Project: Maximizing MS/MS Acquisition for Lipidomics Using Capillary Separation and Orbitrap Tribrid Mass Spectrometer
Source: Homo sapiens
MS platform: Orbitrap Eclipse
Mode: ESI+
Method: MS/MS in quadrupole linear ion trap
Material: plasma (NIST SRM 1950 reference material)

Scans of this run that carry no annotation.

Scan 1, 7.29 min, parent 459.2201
323.0050	32
298.9930	79
295.1710	24
281.0190	17
255.0780	55
239.0880	68
227.0180	18
225.0190	100
221.0650	67
216.1061	18
197.0511	14
167.0101	56
148.9850	60
142.9010	13
134.9740	25
123.0021	23
91.0250	23
73.0540	12

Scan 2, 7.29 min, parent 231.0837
213.1530	21
188.9700	16
185.0381	17
174.9900	14
171.0560	19
166.9451	11
162.8330	40
149.0091	12
147.0270	9
133.0551	11
111.0831	9
104.9820	100
95.0031	8
85.9961	11
82.9400	14
80.9211	75
64.9361	70
56.9580	16

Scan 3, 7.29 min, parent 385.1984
299.0410	25
295.1461	14
254.0220	17
253.0210	10
249.0590	56
239.0231	47
227.0461	17
225.0421	100
221.0760	34
202.0190	12
190.9861	33
167.0440	18
148.9841	17
123.0400	22
102.0250	24
99.0360	24
91.0720	14
73.0380	17

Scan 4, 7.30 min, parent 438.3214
338.2981	100
306.0701	4
302.0061	6
298.1670	47
285.9691	5
176.0331	22
123.0190	10
102.0640	5

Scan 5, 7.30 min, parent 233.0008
215.0720	37
191.0141	17
176.9170	24
175.0700	23
173.0011	22
158.9780	21
152.8981	29
149.0670	17
145.1310	15
105.0011	80
96.9210	100
94.9790	16
90.9961	19
82.9400	24
80.9410	18
69.0091	17
58.9741	19
56.9610	28

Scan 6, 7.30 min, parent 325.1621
307.0600	27
267.0500	45
265.0820	37
256.9391	50
251.1180	21
237.0211	32
207.0360	22
204.8660	32
193.0851	59
188.9990	100
182.9790	21
158.9490	24
140.9591	32
134.9700	24
123.1190	33
121.0031	28
82.9731	38
62.8901	35

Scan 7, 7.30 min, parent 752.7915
481.0380	11
480.6780	13
434.8551	12
432.8760	20
422.9310	14
412.9140	53
364.8370	32
354.8310	33
352.9360	24
344.8820	21
298.7551	13
286.9220	18
277.0011	17
226.9971	100
218.9191	75
216.9330	77
158.8970	17
80.9140	14

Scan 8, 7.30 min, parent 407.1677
407.1711	100
338.9791	14
292.8800	10
291.0410	5
289.0100	9
271.0280	21
242.8680	6
230.9290	5
220.9730	6
212.9881	5
203.0260	27
158.9550	8
145.0420	6
134.9940	84
104.9220	5
91.0001	11
82.9100	6
80.8720	10

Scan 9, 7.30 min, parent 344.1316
327.1811	7
226.0070	9
216.1691	4
202.9861	100
164.0210	14
159.0071	5
144.0710	22
123.1070	17
108.1330	5
102.1050	5
91.0420	5
87.0271	4
86.0240	8
80.8760	16

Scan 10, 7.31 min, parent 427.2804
203.1160	100
185.1301	26
139.1160	28
121.1251	11
71.0041	15
56.9671	10

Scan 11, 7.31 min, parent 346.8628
289.0291	22
278.9351	27
247.0720	21
246.2250	9
230.9230	14
226.9440	8
224.0901	22
220.9001	19
218.9590	9
211.1520	8
210.7681	8
158.8920	14
142.9880	17
123.1060	15
104.9940	12
91.0220	53
82.9530	46
80.9481	100

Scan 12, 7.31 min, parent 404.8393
336.9070	25
288.8860	16
279.0610	21
268.8711	24
230.9750	27
225.0051	17
220.9771	30
219.0460	24
216.9980	30
210.9940	16
208.8761	34
200.8800	35
158.9220	14
142.9880	24
135.0531	29
105.0070	48
91.0310	60
80.8880	100

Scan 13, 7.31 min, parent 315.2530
265.1390	10
255.0411	12
246.1761	35
203.1110	18
202.0830	41
193.1241	50
188.9831	13
148.9720	14
145.0380	16
143.0170	23
139.0700	16
134.9671	29
123.0930	57
102.0780	100
91.0201	19
81.0790	34
62.0350	11
56.9841	14

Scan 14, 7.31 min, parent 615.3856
525.2411	12
515.5931	11
515.1380	40
416.1951	12
401.2100	65
371.2591	32
343.1781	18
320.8391	11
314.0880	23
301.2330	10
217.1290	10
216.0641	100
202.1431	16
142.0920	12
124.1001	14
123.1060	29
102.0361	55
81.0030	16

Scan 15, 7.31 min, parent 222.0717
204.0011	100
92.0551	13
91.0900	25
80.8951	4
73.9580	11
73.0061	22

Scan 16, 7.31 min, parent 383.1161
342.9260	7
324.7100	4
315.0410	8
266.8831	5
259.9510	4
246.9260	9
241.9980	22
216.0680	7
209.0230	4
203.0961	100
188.8930	5
134.9761	17
126.0660	6
82.9150	4
80.9290	8

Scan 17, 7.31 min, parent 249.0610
249.0571	100
220.9140	8
207.0011	3
203.1420	5
193.0611	13
191.0401	19
189.0550	5
161.0981	10
137.0580	4
133.0351	4
119.1210	5
118.0980	10
107.0890	4
106.1151	5
80.9930	6
64.9140	4
58.9360	4
56.9470	5

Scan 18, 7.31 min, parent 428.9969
370.8990	39
359.0260	71
308.9351	35
303.0190	26
292.8101	70
255.0101	29
242.7961	31
240.8681	100
235.0050	29
232.9890	24
224.9711	30
208.9240	32
172.9420	39
134.9580	29
105.0240	85
99.0281	78
90.9400	50
80.8850	45

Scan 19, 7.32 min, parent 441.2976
383.0640	7
380.2900	10
367.2750	9
352.4190	7
351.9850	29
341.2430	20
315.1861	18
302.1610	10
255.1391	6
234.1850	29
216.1660	7
184.1620	31
133.1361	6
123.0940	25
102.0991	51
99.0480	100
83.9820	7
80.9751	28

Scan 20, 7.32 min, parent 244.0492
226.0401	28
176.0331	12
164.0350	40
159.9580	28
144.1281	100
123.1180	18
104.1320	30
103.0290	30
102.0630	40
101.0870	13
87.0240	39
84.9331	79
83.0660	93
81.0010	17
73.0080	23
69.0560	13
56.9771	17
54.9741	79

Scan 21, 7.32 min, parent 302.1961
285.1350	16
244.8920	51
243.1431	20
234.9971	29
206.9341	16
203.1200	18
202.0400	16
189.0400	18
176.9760	30
166.9361	32
124.1430	36
123.1600	29
103.1021	60
102.0490	100
98.9860	28
91.0730	33
81.0140	23
57.9971	18

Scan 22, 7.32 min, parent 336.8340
279.1330	14
277.1291	7
268.7620	9
230.9681	15
220.8770	14
218.9660	14
210.9970	11
201.1280	15
160.9430	8
142.9980	18
140.9080	8
132.9371	9
123.0280	9
102.0220	8
90.9660	25
82.9130	46
80.9341	100
65.0070	32

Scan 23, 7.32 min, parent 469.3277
411.0980	7
409.2610	9
401.0750	8
390.7800	5
369.2050	26
353.1511	5
342.9521	13
333.0070	10
328.9910	9
289.0220	8
286.2111	8
184.1341	22
168.1650	41
123.0880	23
112.0421	6
102.0701	100
86.0680	14
80.9611	8

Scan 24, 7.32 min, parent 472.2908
425.2551	9
372.0891	27
371.2101	15
340.0300	7
331.1630	7
303.1780	7
298.2290	8
284.1670	7
258.1071	100
242.0991	10
218.1010	8
216.1181	91
210.0490	16
103.0691	17
102.0711	53
99.0770	7
84.0550	6
80.9800	14

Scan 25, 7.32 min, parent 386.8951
346.8680	15
328.9580	21
319.0480	12
282.8600	10
270.9141	32
268.8271	11
255.1990	12
250.9690	21
227.0040	16
193.0211	11
191.0401	22
183.0120	18
143.0300	18
135.0121	100
123.1100	14
102.0730	13
82.9540	12
80.9601	55

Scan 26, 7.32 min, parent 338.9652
293.0270	6
280.8290	7
271.1560	19
270.7550	20
243.1221	9
242.7550	12
222.8970	10
220.8611	14
202.9830	89
172.8951	29
158.9480	19
144.9711	15
143.0070	7
135.0291	100
104.9270	33
90.9410	45
82.9230	24
80.8781	24

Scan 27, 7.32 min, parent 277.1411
241.0310	6
235.0940	36
219.0350	21
217.0880	7
208.9200	7
162.8980	11
160.9611	8
159.0400	10
156.9471	11
148.9881	9
140.8741	44
136.0560	7
133.0110	6
96.9410	5
90.9670	23
82.9081	85
80.9181	100
56.9891	5

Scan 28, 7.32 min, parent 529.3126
529.3150	100
511.6501	2
482.1470	3
471.0521	2
449.2631	3
429.2650	10
393.2040	2
389.1790	4
382.0530	2
353.1631	2
343.1140	2
328.8360	2
228.2040	4
202.1541	2
184.0820	11
123.0840	10
102.0660	37
80.9620	4

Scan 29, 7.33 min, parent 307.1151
289.1270	23
249.0461	96
246.9640	13
239.0370	16
213.0800	28
190.9780	88
189.0541	16
170.8571	75
165.0290	25
164.0200	17
134.9970	18
123.1320	15
121.0120	53
98.9700	20
90.9331	100
82.9200	18
81.0390	34
64.9540	13

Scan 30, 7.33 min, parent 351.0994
333.0390	20
292.9830	46
290.9110	19
282.9030	45
242.8460	46
232.9550	26
230.8730	35
228.0900	39
224.8810	50
214.8701	27
202.0291	31
175.0551	25
147.0130	20
123.1440	27
104.9960	100
101.0790	29
90.9531	32
80.9250	67
